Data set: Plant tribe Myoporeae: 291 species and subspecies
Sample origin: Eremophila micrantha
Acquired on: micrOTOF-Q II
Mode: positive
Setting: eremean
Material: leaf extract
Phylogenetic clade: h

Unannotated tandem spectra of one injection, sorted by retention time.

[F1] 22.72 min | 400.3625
strong (>30%): 62.0596 382.3678 88.0382
medium (5-30%): 364.3635 383.3758 83.0837 70.0272 97.1036 121.1026 95.0854

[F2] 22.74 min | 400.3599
strong (>30%): 62.0597 382.3714 383.3717 88.0393
medium (5-30%): 83.0836 70.0279 365.3467 364.3546 97.1008 81.0684

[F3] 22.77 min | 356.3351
strong (>30%): 62.0604 71.0865 339.3306
medium (5-30%): 95.0844 85.1026 109.0991 338.3441 137.1272 111.1188 125.1294

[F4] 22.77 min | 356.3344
strong (>30%): 62.0600 71.0863
medium (5-30%): 85.0998 339.3247 109.1018 338.3397 95.0844 83.0848 69.0724 67.0528

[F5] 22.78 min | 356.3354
strong (>30%): 62.0606 339.3235
medium (5-30%): 71.0848 95.0842 85.1009 338.3333 109.1026 81.0700 83.0848 97.1033

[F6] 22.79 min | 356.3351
strong (>30%): 62.0601 71.0855
medium (5-30%): 85.1011 339.3253 338.3427 95.0848 109.1026 81.0712 83.0856 69.0704

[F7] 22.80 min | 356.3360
strong (>30%): 62.0598
medium (5-30%): 339.3284 71.0857 85.1006 95.0859 338.3414 109.1012 81.0707 340.3341 111.1179

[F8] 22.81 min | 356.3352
strong (>30%): 62.0597 339.3265
medium (5-30%): 71.0851 85.1009 95.0855 338.3410 81.0693 83.0863 109.1041 69.0704

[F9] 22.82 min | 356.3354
strong (>30%): 62.0603 71.0856
medium (5-30%): 339.3284 85.1010 338.3390 109.1010 83.0841 95.0862 81.0693 340.3243

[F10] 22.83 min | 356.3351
strong (>30%): 62.0603
medium (5-30%): 71.0854 339.3299 85.1002 95.0852 338.3414 81.0705 97.1024 83.0841 123.1152

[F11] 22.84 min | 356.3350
strong (>30%): 62.0602 71.0850
medium (5-30%): 339.3279 85.1013 95.0852 338.3408 83.0855 97.1007 81.0698 69.0683

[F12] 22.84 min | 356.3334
strong (>30%): 62.0601 339.3273
medium (5-30%): 71.0860 85.1007 338.3430 95.0861 109.1012 69.0685 81.0706 83.0862

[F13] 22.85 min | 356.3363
strong (>30%): 62.0600
medium (5-30%): 71.0849 339.3277 85.1007 338.3391 95.0851 109.0999 81.0690 97.1008 340.3269

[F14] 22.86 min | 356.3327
strong (>30%): 62.0605 339.3250
medium (5-30%): 85.0999 338.3376 71.0856 95.0864 109.1008 81.0697 83.0865 340.3272

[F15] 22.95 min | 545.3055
strong (>30%): 321.1100
medium (5-30%): 283.0968 323.1229 322.1099 217.0550 271.0947 179.0343 297.1125 217.1924 193.0427

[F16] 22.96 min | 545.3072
strong (>30%): 321.1105 322.1160
medium (5-30%): 283.0941 323.1258 271.0945 297.1110 217.0480 284.1024 527.3208 339.1181

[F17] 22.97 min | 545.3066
strong (>30%): 321.1096
medium (5-30%): 283.0977 322.1206 323.1276 271.0963 217.0488 297.1109 131.0472 339.1281 527.3254

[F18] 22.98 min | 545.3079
strong (>30%): 321.1098
medium (5-30%): 283.0967 322.1127 323.1292 271.0917 297.1122 217.0514 339.1205 527.3289 487.2773

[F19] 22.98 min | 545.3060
strong (>30%): 321.1097
medium (5-30%): 283.0922 322.1129 217.0494 323.1240 297.1096 527.3083 271.0971 191.1783 284.1028

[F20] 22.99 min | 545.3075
strong (>30%): 321.1097
medium (5-30%): 283.0967 322.1129 323.1270 217.0503 527.3088 271.0919 297.1147 131.0492 339.1190

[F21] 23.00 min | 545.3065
strong (>30%): 321.1087
medium (5-30%): 283.0974 322.1152 323.1229 217.0517 297.1131 527.3086 339.1243 271.0986 528.3328

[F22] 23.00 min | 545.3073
strong (>30%): 321.1110 283.0954
medium (5-30%): 322.1141 297.1099 323.1295 217.0490 527.3091 545.3143 271.0974 131.0494

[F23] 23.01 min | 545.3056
strong (>30%): 321.1111 283.0936
medium (5-30%): 322.1145 323.1295 217.0496 297.1091 527.3167 131.0484 217.1976 271.0954

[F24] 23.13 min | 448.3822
strong (>30%): 117.0547 413.3611
medium (5-30%): 93.0540 75.0448 321.3226 303.2990 121.0995 109.1017 71.0847 135.1186

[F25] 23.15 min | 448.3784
strong (>30%): 117.0535
medium (5-30%): 413.3618 303.3021 93.0553 321.3174 75.0436 121.0998 149.1279 414.3576 81.0683

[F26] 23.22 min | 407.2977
strong (>30%): 179.1064
medium (5-30%): 133.1043 161.0984 135.1170 107.0864 121.0620 180.1075 105.0690 93.0753 197.1221

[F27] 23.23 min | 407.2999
strong (>30%): 179.1054
medium (5-30%): 161.0994 107.0858 135.1157 133.1020 180.1068 121.0583 91.0537
weak (<5%): 93.0693 119.0871

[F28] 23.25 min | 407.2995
strong (>30%): 179.1062 161.0917
medium (5-30%): 133.0965 107.0846 179.1618 180.1066 121.0721 162.0918 91.0520 161.1439

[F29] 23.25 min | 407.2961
strong (>30%): 179.1067 161.0972
medium (5-30%): 107.0824 135.1163 133.0988 93.0721 121.0648 180.1149 197.1181 162.1480

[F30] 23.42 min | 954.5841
strong (>30%): 613.4800 335.2566 614.4916
medium (5-30%): 337.2641 595.4685 163.0563 615.4811 336.2594 613.6101 261.2199

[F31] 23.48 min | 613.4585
strong (>30%): 335.2534 259.2127 595.4570 333.2353 261.2145 337.2772 123.1179 336.2577
medium (5-30%): 543.3976 109.0998

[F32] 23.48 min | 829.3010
strong (>30%): 191.1892 321.1040

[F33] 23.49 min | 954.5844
strong (>30%): 613.4777 335.2594 614.4819
medium (5-30%): 336.2657 337.2707 163.0582 615.5037 595.4661 261.2185 333.2403

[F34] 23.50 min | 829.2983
strong (>30%): 536.0328

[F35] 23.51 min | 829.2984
strong (>30%): 161.1568

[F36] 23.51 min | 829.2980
strong (>30%): 137.1018

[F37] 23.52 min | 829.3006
strong (>30%): 153.1252 793.5102

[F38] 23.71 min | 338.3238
strong (>30%): 97.1007 83.0851 69.0703 95.0843 111.1144 71.0843 81.0688 109.1008 100.0797 135.1146

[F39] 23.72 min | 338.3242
strong (>30%): 83.0847 97.1022 69.0699 71.0858 114.0909 100.0755 95.0852 135.1140 81.0701 128.1069

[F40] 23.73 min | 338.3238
strong (>30%): 83.0850 97.0998 69.0701 95.0849 114.0913 71.0845 121.1005 97.0646 123.1160 100.0758

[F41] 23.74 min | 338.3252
strong (>30%): 97.1014 83.0848 69.0702 85.0999 100.0751 95.0847 97.0655 71.0846 109.0990
medium (5-30%): 81.0691

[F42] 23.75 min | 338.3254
strong (>30%): 83.0855 97.1014 69.0698 81.0688 71.0845 121.0993 114.0914 100.0758 135.1162 125.0963

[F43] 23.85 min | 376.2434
strong (>30%): 302.1815 292.1956 358.2571 293.1960 303.2242 83.0435 111.0391

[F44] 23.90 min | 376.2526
strong (>30%): 302.1817 292.1981 293.1822 275.1760 218.1258 358.2499 164.9849

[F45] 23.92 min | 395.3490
strong (>30%): 376.2584 377.2642
medium (5-30%): 145.1015 147.1243 137.1286 338.3503 111.1124 395.3514 93.0715 378.2503

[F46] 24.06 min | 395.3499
strong (>30%): 376.2617 377.2630
medium (5-30%): 378.2572 145.1153 159.1130 133.1019 147.1324 107.0844 85.0978 109.0992

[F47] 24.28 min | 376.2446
strong (>30%): 302.1808 292.1996 302.2181 294.1802 293.1747

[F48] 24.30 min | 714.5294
strong (>30%): 534.4874 696.5615 516.4749 535.4888
medium (5-30%): 262.2474 697.5496 517.4893 504.4702 272.2639 518.4883

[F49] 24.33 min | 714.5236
strong (>30%): 534.4847 696.5328 516.4733 262.2575 535.4915 697.5503
medium (5-30%): 517.4817 504.4805 518.4847 518.5397

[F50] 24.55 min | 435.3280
strong (>30%): 179.1048
medium (5-30%): 161.0954 107.0852 133.1036 135.1202 180.1149 181.1152
weak (<5%): 133.1750

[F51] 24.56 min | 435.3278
strong (>30%): 179.1077
medium (5-30%): 133.0983 161.0981 180.1089 107.0871 135.1154 93.0687 121.0609 197.1171 123.0418

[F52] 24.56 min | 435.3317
strong (>30%): 179.1068
medium (5-30%): 133.1021 135.1180 107.0834 180.1119 161.0994 93.0670 162.1052
weak (<5%): 123.0380 197.1150

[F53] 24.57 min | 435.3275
strong (>30%): 179.1074
medium (5-30%): 107.0829 161.0973 133.1021 180.1121 135.1315 93.0715 162.0911 121.0664 197.1167

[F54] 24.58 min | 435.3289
strong (>30%): 179.1044
medium (5-30%): 161.0967 135.1158 197.1168 133.0975 180.1057 107.0865 95.0499 105.0671
weak (<5%): 137.0575

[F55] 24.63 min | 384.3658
strong (>30%): 62.0600
medium (5-30%): 71.0858 366.3732 367.3562 85.0992 95.0847 97.1009 83.0845 109.0999 368.3980

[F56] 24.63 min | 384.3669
strong (>30%): 62.0600 367.3594
medium (5-30%): 366.3714 71.0856 85.1001 95.0845 81.0690 83.0848 97.1026 111.1145

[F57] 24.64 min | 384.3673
strong (>30%): 62.0604
medium (5-30%): 367.3591 71.0863 85.1020 366.3723 109.1006 81.0696 95.0844 97.1000 83.0876

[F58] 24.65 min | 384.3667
strong (>30%): 62.0608
medium (5-30%): 367.3567 85.1002 71.0844 366.3709 95.0854 368.3530 109.1018 83.0853 113.1311

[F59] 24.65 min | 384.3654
strong (>30%): 62.0601
medium (5-30%): 367.3585 71.0853 85.0996 366.3754 95.0849 109.1023 368.3631 99.1173 113.1310

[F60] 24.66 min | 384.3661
strong (>30%): 62.0599
medium (5-30%): 367.3663 81.0686 85.1006 71.0854 95.0843 366.3743 368.3686 109.0988 83.0869

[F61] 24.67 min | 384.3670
strong (>30%): 62.0603
medium (5-30%): 71.0855 367.3577 85.1005 109.0991 366.3694 95.0891 81.0702 123.1131 368.3607

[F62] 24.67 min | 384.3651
strong (>30%): 62.0596
medium (5-30%): 367.3601 95.0843 85.1017 71.0854 366.3703 81.0693 109.1013 83.0846 97.1024

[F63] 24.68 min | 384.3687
strong (>30%): 62.0608
medium (5-30%): 367.3585 95.0868 85.1037 71.0843 366.3744 97.1003 368.3537 96.0867 69.0688

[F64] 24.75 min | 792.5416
strong (>30%): 335.2552 613.4763
medium (5-30%): 595.4709 261.2204 337.2821 614.4750 336.2653 596.4721 259.2095 333.2338

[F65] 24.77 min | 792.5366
strong (>30%): 335.2592 613.4844 336.2600
medium (5-30%): 261.2179 614.4921 337.2741 595.4670 259.2103 338.2834 261.2578

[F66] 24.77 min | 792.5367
strong (>30%): 335.2568 613.4772
medium (5-30%): 336.2625 595.4570 614.4922 337.2682 261.2173 259.2050 596.4879 263.2313

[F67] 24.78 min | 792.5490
strong (>30%): 335.2563 336.2607
medium (5-30%): 613.4758 337.2736 595.4658 614.4720 333.2448 261.2205 615.4937 596.4630

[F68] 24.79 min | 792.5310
strong (>30%): 335.2580 613.4817 595.4623
medium (5-30%): 336.2605 261.2215 614.4774 259.2028 337.2808 163.1505 596.4691

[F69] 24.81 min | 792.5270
strong (>30%): 335.2546 613.4806
medium (5-30%): 336.2685 595.4614 261.2262 614.4883 337.2626 333.2543 596.4978 243.2023

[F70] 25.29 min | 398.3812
strong (>30%): 62.0603 382.3729

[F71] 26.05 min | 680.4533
strong (>30%): 663.4499 664.4478 607.3681
medium (5-30%): 608.4013 665.4452 551.3320 552.3243 607.5053 457.7784 609.4385

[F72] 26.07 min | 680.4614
strong (>30%): 663.4470 664.4494 607.3879
medium (5-30%): 608.3922 665.4539 551.3430 665.5383

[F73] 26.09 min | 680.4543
strong (>30%): 663.4517 664.4502 607.3894
medium (5-30%): 608.3829 665.4658 551.3262 609.3842 495.2491

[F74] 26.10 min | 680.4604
strong (>30%): 663.4509 664.4591 607.3833
medium (5-30%): 665.4531 608.4124 551.3367
weak (<5%): 664.7227 666.4645

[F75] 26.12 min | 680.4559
strong (>30%): 663.4489 664.4462 607.3889
medium (5-30%): 608.3870 665.4541 551.3102
weak (<5%): 552.3785

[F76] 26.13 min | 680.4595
strong (>30%): 663.4512 664.4484 607.3862
medium (5-30%): 608.3945 665.4415 551.3310

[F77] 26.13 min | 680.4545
strong (>30%): 663.4509 664.4568 607.3906
medium (5-30%): 608.3845 665.4620 551.3343 609.4046 607.5715 552.3260 648.7409
